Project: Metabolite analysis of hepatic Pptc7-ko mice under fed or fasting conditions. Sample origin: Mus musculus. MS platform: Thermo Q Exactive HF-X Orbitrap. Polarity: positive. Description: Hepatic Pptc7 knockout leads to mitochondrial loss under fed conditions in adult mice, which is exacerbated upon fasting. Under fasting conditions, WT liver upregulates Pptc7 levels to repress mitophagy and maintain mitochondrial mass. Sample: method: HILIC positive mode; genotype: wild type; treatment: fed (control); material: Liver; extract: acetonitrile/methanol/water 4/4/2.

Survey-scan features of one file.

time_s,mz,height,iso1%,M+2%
436,194.139,7.3e5,-,-
436,150.095,6.8e5,-,-
436,172.094,5.6e5,-,-
436,253.239,5.2e5,-,-
436,212.095,4.9e5,-,-
436,248.170,4.7e5,-,-
436,98.072,3.8e5,-,-
436,180.149,3.7e5,-,-
436,115.123,3.4e5,-,-
436,197.165,3.3e5,-,-
436,123.941,3.1e5,-,-
436,313.285,3.0e5,-,-
436,90.055,2.8e5,-,-
436,503.283,2.7e5,-,-
436,221.132,2.7e5,-,-
436,196.181,2.6e5,-,-
436,163.123,2.4e5,-,-
436,726.464,2.3e5,-,-
437,107.967,1.1e6,-,-
437,177.139,6.7e5,-,-
437,115.087,5.3e5,-,-
437,318.300,4.8e5,-,-
437,526.293,3.4e5,-,-
437,455.296,2.9e5,-,-
437,366.337,2.8e5,-,-
437,474.357,2.3e5,-,-
437,917.557,2.3e5,-,-
437,97.076,2.3e5,-,-
437,129.102,2.7e6,8,-
437,274.274,1.1e6,16,-
437,111.092,1.0e6,-,-
437,913.529,8.1e5,49,-
437,148.993,7.6e5,-,-
437,143.118,6.4e5,-,-
437,236.176,5.0e5,-,-
437,452.374,4.3e5,-,-
437,450.358,3.8e5,-,-
437,342.337,3.4e5,-,-
437,87.100,3.4e5,-,-
437,816.623,3.1e5,-,-
